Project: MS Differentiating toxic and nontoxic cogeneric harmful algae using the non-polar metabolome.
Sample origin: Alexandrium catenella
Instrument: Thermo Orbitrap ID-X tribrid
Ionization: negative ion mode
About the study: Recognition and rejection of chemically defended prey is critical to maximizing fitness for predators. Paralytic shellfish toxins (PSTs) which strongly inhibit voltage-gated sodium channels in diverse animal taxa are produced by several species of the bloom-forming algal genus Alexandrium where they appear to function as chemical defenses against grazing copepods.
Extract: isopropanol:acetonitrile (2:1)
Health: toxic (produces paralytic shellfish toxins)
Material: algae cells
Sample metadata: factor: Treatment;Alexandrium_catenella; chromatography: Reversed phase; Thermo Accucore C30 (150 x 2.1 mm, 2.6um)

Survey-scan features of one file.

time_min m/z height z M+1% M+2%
2.83 505.333 8.9e4 - - -
2.84 801.480 5.0e5 - - -
2.84 1161.590 3.1e5 1 60 -
2.84 904.580 2.5e5 1 49 -
2.84 634.472 2.1e5 - - -
2.84 641.417 1.8e5 - - -
2.84 1269.768 1.7e5 - - -
2.85 763.479 1.6e5 - - -
2.86 1727.046 2.5e5 - - -
2.86 594.550 2.2e5 - - -
2.86 883.473 1.8e5 - - -
2.86 690.371 1.6e5 - - -
2.87 173.436 4.8e5 - - -
2.87 1581.963 4.0e5 1 106 -
2.87 861.483 3.1e5 - - -
2.87 957.547 2.9e5 1 68 -
2.88 762.516 3.5e5 1 48 -
2.88 723.436 1.6e5 - - -
2.88 1223.944 9.6e4 - - -
2.89 1248.905 5.2e5 1 119 49
2.89 1272.866 4.2e5 1 66 38
2.89 911.499 4.0e5 1 58 -
2.89 739.480 1.3e5 - - -
2.89 994.577 1.1e5 - - -
2.90 580.339 4.3e5 1 38 -
2.90 655.388 3.7e5 1 32 -
2.90 1015.564 3.6e5 1 57 -
2.90 1117.543 3.1e5 1 85 -
2.90 443.248 2.6e5 - - -
2.90 586.384 2.3e5 - - -
2.90 732.527 2.2e5 - - -
2.90 594.456 2.2e5 - - -
2.90 805.448 2.1e5 1 47 -
2.90 910.663 2.0e5 - - -
2.90 1037.240 2.0e5 - - -
2.90 725.440 1.2e5 - - -
2.91 803.197 3.2e5 1 49 -
2.91 658.433 2.2e5 1 45 -
2.91 697.407 1.6e5 - - -
2.91 842.515 1.4e5 - - -
2.91 844.512 1.1e5 - - -
2.91 861.593 4.6e5 - - -
2.91 950.601 3.2e5 1 81 -
2.91 813.537 3.0e5 1 59 -
2.91 868.514 1.9e5 1 49 -
2.91 197.808 1.6e5 - - -
2.91 195.811 1.6e5 - - -
2.91 527.396 1.5e5 - - -
2.91 788.519 1.2e5 - - -
2.91 747.485 1.0e5 - - -
2.91 1530.936 1.0e5 - - -
2.91 733.490 9.4e4 - - -
2.92 637.386 4.9e5 1 43 -
2.92 639.448 3.6e5 1 38 -
2.92 625.385 3.5e5 1 56 -
2.92 1720.018 3.2e5 1 90 68
2.92 811.489 2.6e5 1 53 -
2.92 924.642 2.5e5 1 41 -
2.92 927.533 2.5e5 1 61 -
2.92 958.823 1.9e5 1 85 -
2.92 231.932 1.8e5 - - -
2.92 1352.907 1.2e5 1 79 -
2.92 723.484 9.8e4 - - -
2.92 771.443 9.0e4 - - -
2.92 483.009 8.9e4 - - -
2.93 906.595 2.9e5 1 63 -
2.93 487.395 2.8e5 - - -
2.93 678.495 1.9e5 1 57 -
2.93 683.474 9.2e4 - - -
2.94 711.423 1.7e5 1 43 -
2.94 999.536 1.6e5 1 66 -
2.94 874.569 1.4e5 - - -
2.94 1162.920 1.2e5 - - -
2.94 1262.913 1.2e5 - - -
2.94 491.342 1.2e5 - - -
2.95 616.461 4.1e5 1 46 -
2.95 772.491 3.0e5 1 45 -
2.95 829.439 2.4e5 1 45 -
2.95 975.533 1.9e5 1 54 -
2.95 894.551 1.8e5 1 60 28
2.95 1099.567 1.3e5 1 87 -
2.95 156.981 1.1e5 - - -
2.95 973.517 1.0e5 - - -
2.95 668.482 9.2e4 - - -
2.95 565.047 8.6e4 - - -
2.96 403.346 4.4e5 1 21 37
2.96 781.752 3.5e5 1 44 -
2.96 527.353 3.4e5 1 20 -
2.96 794.488 3.2e5 1 55 -
2.96 462.359 3.0e5 - - -
2.96 159.975 2.0e5 - - -
2.96 770.543 1.4e5 1 42 -
2.96 341.004 1.4e5 - - -
2.96 897.504 1.3e5 - - -
2.96 623.453 1.2e5 - - -
2.96 965.632 1.2e5 1 55 -
2.96 355.285 1.2e5 - - -
2.96 259.002 1.1e5 - - -
2.96 345.104 1.0e5 - - -
2.96 771.723 1.0e5 - - -
2.96 351.008 1.0e5 - - -
2.96 787.522 9.9e4 - - -
2.96 790.499 9.7e4 - - -
2.96 276.992 9.0e4 - - -
2.96 654.450 8.8e4 - - -
2.97 681.514 4.5e5 1 29 -
2.97 670.482 3.0e5 - - -
2.97 748.498 3.0e5 1 46 -
2.97 850.568 2.4e5 1 67 -
2.97 481.363 2.4e5 - - -
2.97 778.457 2.0e5 1 50 -
2.97 764.532 1.9e5 1 53 -
2.97 853.579 1.6e5 1 48 -
2.97 487.020 1.4e5 - - -
2.97 1062.926 1.4e5 - - -
2.97 453.359 1.4e5 - - -
2.97 732.467 1.4e5 - - -
2.97 455.014 1.3e5 - - -
2.97 667.479 1.3e5 - - -
2.97 634.505 1.2e5 - - -
2.97 465.432 1.1e5 - - -
2.97 291.008 1.1e5 - - -
2.97 769.465 1.0e5 - - -
2.97 194.989 9.1e4 - - -
2.97 811.522 8.8e4 1 49 -
2.97 283.001 8.5e4 - - -
2.98 664.479 4.0e5 1 42 -
2.98 1255.670 3.3e5 1 55 -
2.98 867.493 2.8e5 1 44 -
2.98 667.396 1.8e5 1 39 -
2.98 679.396 1.1e5 - - -
2.99 696.505 2.3e5 1 33 -
2.99 677.434 1.3e5 1 34 -
2.99 879.493 1.1e5 - - -
2.99 668.510 9.7e4 - - -
2.99 926.600 9.3e4 1 79 -
2.99 1701.983 9.0e4 - - -
3.00 856.485 2.8e5 1 57 -
3.00 461.364 1.9e5 - - -
3.00 881.509 1.4e5 1 58 -
3.00 644.474 1.4e5 - - -
3.01 789.495 2.1e5 - - -
3.01 832.616 1.3e5 - - -
3.01 846.461 1.2e5 - - -
3.01 865.492 1.2e5 1 50 -
3.01 816.555 1.1e5 - - -
3.01 1587.991 8.8e4 1 95 -
3.02 940.513 3.8e5 1 34 -
3.02 618.458 3.4e5 1 48 -
3.02 199.805 2.7e5 - - -
3.02 1018.640 2.3e5 1 58 -
3.02 828.518 2.2e5 1 42 -
3.02 793.490 1.8e5 - - -
3.02 170.833 1.6e5 - - -
3.02 1631.982 1.3e5 1 87 -
3.02 555.474 1.1e5 - - -
3.02 703.422 1.0e5 - - -
3.02 168.836 9.4e4 - - -
3.02 721.526 9.3e4 - - -
3.02 301.217 9.2e4 - - -
3.03 346.177 2.0e5 - - -
3.03 941.517 1.5e5 - - -
3.03 1005.502 1.4e5 1 70 -
3.03 920.611 1.0e5 - - -
3.03 796.558 1.0e5 - - -
3.03 774.503 8.5e4 - - -
3.03 689.463 3.7e5 1 61 -
3.03 1398.959 2.6e5 1 81 62
3.03 173.435 2.1e5 - - -
3.03 201.802 1.6e5 - - -
3.03 851.495 1.5e5 1 38 -
3.04 1771.113 3.0e5 1 78 53
3.04 1669.071 3.0e5 1 107 66
3.04 1475.912 2.7e5 1 66 48
3.04 1675.974 2.6e5 1 72 34
3.04 805.439 2.4e5 1 67 -
3.04 1051.255 2.0e5 - - -
3.04 1044.604 1.5e5 1 60 -
3.04 539.481 1.4e5 - - -
3.04 1342.921 1.3e5 1 85 -
3.04 517.267 1.3e5 - - -
3.04 1869.133 1.2e5 1 148 -
3.04 643.388 1.2e5 - - -
3.04 481.013 8.7e4 - - -
3.05 1005.580 4.4e5 1 56 22
3.05 966.587 1.1e5 1 57 -
3.05 1536.079 1.1e5 1 91 -
3.06 926.658 1.7e5 1 63 -
3.07 842.564 1.8e5 1 44 -
3.07 837.585 1.2e5 1 66 -
3.08 792.473 4.8e5 1 44 -
3.08 668.466 4.0e5 1 31 35
3.08 802.548 1.7e5 1 79 -
3.08 1438.996 1.1e5 1 69 -
3.09 383.189 5.3e5 - - -
3.09 816.481 4.8e5 1 57 -
3.09 505.333 4.6e5 1 43 -
3.09 663.401 2.3e5 - - -
3.09 704.496 2.2e5 1 45 -
3.09 1212.916 1.7e5 - - -
3.09 664.516 1.6e5 - - -
3.09 804.481 1.5e5 - - -
3.09 373.010 1.4e5 - - -
3.09 502.355 1.3e5 - - -
3.09 367.241 1.3e5 - - -
3.09 814.530 1.3e5 - - -
3.09 695.428 1.3e5 - - -
3.09 848.503 1.1e5 - - -
3.09 1312.910 9.8e4 - - -
3.09 698.521 9.5e4 - - -
3.09 358.994 9.3e4 - - -
3.10 632.489 4.6e5 1 36 -
3.10 283.265 4.2e5 1 16 -
3.10 760.454 2.3e5 1 71 -
3.10 461.307 1.6e5 - - -
3.10 1401.978 1.3e5 - - -
3.10 753.471 1.2e5 - - -
3.10 323.013 1.2e5 - - -
3.10 779.487 1.2e5 1 39 -
3.10 308.998 1.0e5 - - -
3.10 736.514 9.2e4 - - -
3.10 1436.049 8.9e4 1 85 -
3.11 1543.056 3.5e5 1 106 58
3.11 1578.130 2.7e5 1 86 68
3.11 708.542 1.8e5 - - -
3.11 636.520 1.8e5 - - -
3.11 703.456 1.8e5 1 50 -
3.11 912.508 9.1e4 - - -
3.11 213.015 8.9e4 - - -
3.12 1708.173 3.7e5 1 100 67
3.12 537.465 1.8e5 1 50 -
3.12 637.524 1.2e5 - - -
3.12 674.429 1.2e5 - - -
3.12 850.568 1.1e5 - - -
3.12 729.516 1.1e5 1 64 -
3.12 192.989 1.1e5 - - -
3.12 273.017 1.0e5 - - -
3.12 479.091 1.0e5 - - -
3.12 609.400 9.9e4 - - -
3.12 326.988 9.2e4 - - -
3.12 226.995 8.8e4 - - -
3.13 1253.773 3.0e5 1 84 39
3.13 866.556 2.6e5 1 60 36
3.13 644.474 1.6e5 1 50 -
3.13 709.545 1.4e5 - - -
3.13 471.400 1.2e5 - - -
3.13 846.504 1.1e5 1 86 -
3.13 685.443 1.1e5 - - -
3.13 655.421 1.0e5 - - -
3.13 519.027 8.9e4 - - -
3.13 401.005 8.5e4 - - -
3.14 593.406 4.7e5 1 43 -
3.14 669.404 4.6e5 1 33 -
3.14 788.486 3.1e5 - - -
3.14 955.489 2.7e5 1 74 -
3.14 750.514 1.7e5 1 57 -
3.14 776.486 1.5e5 - - -
3.14 305.023 9.6e4 - - -
3.14 242.987 9.1e4 - - -
3.14 538.376 9.0e4 - - -
3.14 241.011 8.6e4 - - -
3.15 944.572 2.3e5 1 79 -
3.15 853.511 2.0e5 1 53 -
3.15 662.500 1.5e5 1 62 -
3.15 724.573 1.3e5 - - -
3.15 1645.071 1.1e5 1 96 -
3.15 601.029 1.0e5 - - -
3.15 583.038 9.2e4 - - -
3.15 768.480 9.1e4 - - -
3.15 579.026 9.1e4 - - -
3.15 455.353 1.6e5 - - -
3.15 1609.996 1.5e5 1 63 -
3.15 737.552 1.0e5 1 59 -
3.16 1055.595 3.6e5 1 66 -
3.16 939.530 3.3e5 1 52 -
3.16 776.553 2.9e5 1 49 -
3.16 1559.980 2.0e5 1 107 61
3.16 673.468 1.9e5 1 45 -
3.16 1413.695 1.8e5 1 48 -
3.16 769.465 1.7e5 1 41 -
3.16 1595.054 1.6e5 1 101 71
3.16 861.548 1.6e5 - - -
3.16 686.477 1.5e5 - - -
3.16 826.569 1.3e5 1 39 -
3.16 1009.588 1.0e5 1 61 -
3.16 717.495 9.7e4 - - -
3.16 447.027 8.7e4 - - -
3.17 680.511 4.0e5 1 41 -
3.17 955.564 3.0e5 1 47 -
3.17 879.503 2.6e5 1 48 22
3.17 595.411 1.9e5 1 48 -
3.17 409.311 1.8e5 - - -
3.17 881.470 1.3e5 1 43 -
3.17 692.421 1.3e5 - - -
3.17 541.370 1.1e5 - - -
3.17 1117.616 1.0e5 1 59 -
3.18 831.455 4.5e5 1 44 -
3.18 635.464 2.7e5 1 35 -
3.18 711.505 2.1e5 1 65 -
3.18 485.433 1.7e5 1 36 -
3.18 1527.942 1.4e5 1 99 -
3.18 666.495 1.4e5 1 64 -
3.18 1577.957 1.2e5 - - -
3.18 859.569 9.7e4 1 63 -
3.18 914.579 9.0e4 - - -
3.19 1143.633 3.6e5 1 66 26
3.19 863.499 2.3e5 1 64 -
3.19 807.483 1.5e5 - - -
3.19 1535.980 1.5e5 1 80 -
3.19 874.605 1.2e5 1 67 -
3.19 231.932 1.1e5 - - -
3.19 794.488 9.6e4 - - -
3.20 858.574 2.5e5 1 43 24
3.21 877.216 4.3e5 1 66 47
3.21 885.499 3.1e5 1 37 -
3.21 1635.064 2.8e5 1 100 77
3.21 574.450 2.6e5 1 36 -
3.21 1689.109 1.2e5 1 112 103
3.21 748.498 1.1e5 - - -
3.21 650.500 9.0e4 - - -
3.23 1065.272 2.2e5 1 45 -
3.23 685.443 9.8e4 - - -
3.23 857.562 8.5e4 - - -
3.24 906.567 3.9e5 1 75 30
3.24 419.032 1.0e5 - - -
3.25 788.486 2.8e5 1 50 -
3.25 1490.076 2.0e5 1 100 70
3.25 837.516 1.9e5 1 54 -
3.25 459.327 1.7e5 1 35 -
3.25 1803.162 1.1e5 - - -
3.25 505.333 9.4e4 - - -
3.26 833.553 1.9e5 1 61 -
3.26 772.558 1.9e5 1 44 -
3.26 856.560 1.6e5 - - -
3.26 818.496 1.1e5 1 72 -
3.26 609.427 9.7e4 - - -
3.27 625.516 1.0e5 1 47 -
3.27 772.491 1.7e5 1 62 -
3.28 1390.043 2.8e5 1 98 50
3.29 809.963 1.3e5 - - -
3.29 757.533 1.1e5 - - -
3.29 823.245 1.0e5 - - -
3.30 790.548 3.4e5 1 50 -
3.31 756.542 2.7e5 1 58 -
3.31 1488.098 1.3e5 1 79 -
3.32 756.533 1.7e5 - - -
3.32 706.511 1.5e5 1 34 -
3.32 760.559 1.5e5 - - -
3.32 1561.049 1.4e5 1 101 78
3.33 718.473 1.4e5 - - -
3.33 849.549 1.4e5 - - -
3.33 1656.117 1.2e5 1 121 49
3.33 688.456 9.7e4 - - -
3.33 803.543 9.0e4 - - -
3.34 549.433 2.0e5 1 42 -
3.34 623.464 1.5e5 - - -
3.34 934.627 1.3e5 1 50 -
3.34 300.992 8.6e4 - - -
3.35 811.465 2.4e5 - - -
3.35 1003.564 2.1e5 1 45 -
3.35 763.467 1.7e5 - - -
3.35 985.519 1.2e5 1 58 -
3.35 641.418 1.1e5 - - -
3.35 634.505 1.0e5 - - -
3.35 664.479 8.9e4 - - -
3.36 767.495 3.9e5 1 50 12
3.36 625.422 3.0e5 1 45 -
3.36 843.526 2.7e5 1 58 -
3.36 748.498 2.1e5 - - -
3.36 860.590 1.4e5 - - -
3.36 437.023 9.7e4 - - -
3.36 351.008 9.3e4 - - -
3.37 670.482 1.3e5 - - -
3.37 890.600 1.2e5 1 51 -
3.37 465.018 9.5e4 - - -
3.38 1559.065 1.0e5 1 130 -
3.38 901.580 8.9e4 - - -
3.39 1001.514 2.5e5 1 79 25
3.39 643.479 2.0e5 - - -
3.39 734.498 1.8e5 1 38 -
3.39 822.529 1.2e5 1 45 -
3.39 1095.632 1.1e5 - - -
3.39 710.558 1.0e5 - - -
3.39 1119.633 9.9e4 - - -
3.39 918.610 5.2e5 1 74 18
3.39 842.579 5.0e5 1 50 20
3.39 855.488 4.0e5 1 53 23
3.39 718.466 2.5e5 1 39 -
3.39 291.008 1.7e5 - - -
3.39 515.426 1.5e5 - - -
3.39 909.556 1.1e5 - - -
3.39 693.495 1.1e5 - - -
3.39 192.989 1.1e5 - - -
3.39 226.995 1.1e5 - - -
3.39 579.416 1.0e5 - - -
3.39 337.029 9.2e4 - - -
3.39 358.994 8.9e4 - - -
3.39 1576.008 8.7e4 1 95 -
3.39 519.374 8.7e4 - - -
3.39 209.004 8.6e4 - - -
